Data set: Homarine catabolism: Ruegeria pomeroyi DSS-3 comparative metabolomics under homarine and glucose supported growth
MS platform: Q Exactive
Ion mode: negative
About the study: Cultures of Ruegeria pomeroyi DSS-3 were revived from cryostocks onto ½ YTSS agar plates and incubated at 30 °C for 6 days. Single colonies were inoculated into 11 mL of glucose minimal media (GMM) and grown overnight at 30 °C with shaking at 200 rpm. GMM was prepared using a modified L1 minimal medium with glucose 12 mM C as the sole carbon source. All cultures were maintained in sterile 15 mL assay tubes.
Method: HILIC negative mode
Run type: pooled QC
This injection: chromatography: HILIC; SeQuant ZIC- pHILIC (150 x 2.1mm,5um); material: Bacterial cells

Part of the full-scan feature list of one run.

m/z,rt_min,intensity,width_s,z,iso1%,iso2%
61.009,20.06,8.6e4,12,-,-,-
85.028,20.06,6.5e4,58,-,-,-
82.960,20.06,4.2e4,16,-,-,-
112.984,20.08,4.0e5,54,-,-,-
101.060,20.08,1.4e5,58,-,-,-
184.062,20.12,5.2e4,6,-,-,-
139.974,20.12,3.8e4,7,-,-,-
96.959,20.14,2.9e5,4,-,-,-
100.984,20.14,1.7e5,104,-,-,-
185.082,20.14,4.3e4,5,-,-,-
61.026,20.16,5.5e4,31,-,-,-
219.088,20.17,4.8e4,6,-,-,-
73.016,20.17,4.0e4,5,-,-,-
158.071,20.17,3.8e4,8,-,-,-
107.043,20.19,1.8e5,17,-,-,-
196.062,20.19,4.4e4,27,-,-,-
225.089,20.19,3.8e4,6,-,-,-
162.078,20.20,4.3e4,24,-,-,-
96.959,20.25,3.0e5,21,-,-,-
129.055,20.28,5.8e4,56,-,-,-
72.992,20.28,5.6e4,13,-,-,-
162.030,20.28,4.3e4,12,-,-,-
142.040,20.28,3.9e4,14,-,-,-
94.992,20.32,2.0e5,74,-,-,-
61.026,20.32,4.9e4,26,-,-,-
61.036,20.35,1.1e5,23,-,-,-
203.093,20.35,6.2e4,33,-,-,-
176.082,20.35,5.3e4,15,-,-,-
180.077,20.35,5.2e4,15,-,-,-
185.082,20.35,5.1e4,15,-,-,-
141.066,20.35,5.0e4,13,-,-,-
200.057,20.35,4.3e4,22,-,-,-
232.084,20.35,4.1e4,11,-,-,-
151.050,20.36,5.1e4,8,-,-,-
61.016,20.40,1.1e5,10,-,-,-
214.081,20.40,9.2e4,15,-,-,-
126.030,20.43,4.9e4,32,-,-,-
196.062,20.43,4.2e4,11,-,-,-
61.017,20.44,1.7e5,9,-,-,-
61.026,20.44,5.1e4,33,-,-,-
320.896,20.46,4.1e4,30,-,-,-
177.041,20.48,4.3e4,18,-,-,-
183.067,20.49,4.7e4,45,-,-,-
235.121,20.51,3.9e4,10,-,-,-
328.925,20.52,3.8e4,16,-,-,-
81.045,20.57,4.2e5,9,-,-,-
61.009,20.57,5.9e4,11,-,-,-
122.035,20.59,3.2e5,16,-,-,-
76.003,20.59,6.2e4,11,-,-,-
84.027,20.59,6.1e4,10,-,-,-
213.074,20.63,1.0e5,12,-,-,-
228.089,20.63,4.4e4,25,-,-,-
199.170,20.65,4.4e4,33,-,-,-
96.959,20.67,2.9e5,143,-,-,-
100.984,20.67,1.6e5,4,-,-,-
61.016,20.67,1.0e5,9,-,-,-
173.104,20.67,6.3e4,10,-,-,-
61.019,20.67,5.4e4,9,-,-,-
96.984,20.67,5.2e4,51,-,-,-
250.947,20.67,4.3e4,10,-,-,-
200.094,20.68,4.3e4,19,-,-,-
183.112,20.70,2.2e5,27,-,-,-
168.041,20.70,3.8e4,27,-,-,-
115.006,20.73,5.0e4,43,-,-,-
153.030,20.73,4.0e4,15,-,-,-
81.045,20.74,4.4e5,10,-,-,-
138.092,20.74,4.8e4,26,-,-,-
142.040,20.74,4.3e4,15,-,-,-
156.056,20.74,3.9e4,13,-,-,-
107.037,20.76,4.8e4,21,-,-,-
214.081,20.79,7.5e4,8,-,-,-
61.015,20.81,7.6e4,8,-,-,-
336.898,20.84,4.6e4,23,-,-,-
66.008,20.86,2.9e5,10,-,-,-
94.992,20.86,2.7e5,29,-,-,-
61.001,20.86,2.2e5,10,-,-,-
61.017,20.86,1.8e5,6,-,-,-
214.080,20.86,9.8e4,39,-,-,-
171.138,20.86,5.7e4,5,-,-,-
99.055,20.86,4.7e4,34,-,-,-
168.041,20.86,3.9e4,8,-,-,-
116.958,20.86,3.8e4,19,-,-,-
92.032,20.87,4.8e4,59,-,-,-
141.066,20.87,4.6e4,21,-,-,-
180.041,20.87,4.2e4,9,-,-,-
132.019,20.89,4.5e4,36,-,-,-
194.939,20.89,4.1e4,13,-,-,-
204.089,20.90,5.1e4,12,-,-,-
82.960,20.92,4.3e4,31,-,-,-
112.984,20.94,3.9e5,30,-,-,-
122.035,20.94,3.7e5,21,-,-,-
86.023,20.94,3.0e5,128,-,-,-
61.998,20.94,9.4e4,57,-,-,-
61.009,20.94,6.2e4,12,-,-,-
71.013,20.94,5.3e4,10,-,-,-
100.984,20.95,1.7e5,36,-,-,-
165.041,20.95,5.6e4,10,-,-,-
61.017,21.00,2.2e5,6,-,-,-
237.124,21.00,5.7e4,111,-,-,-
107.037,21.00,4.2e4,9,-,-,-
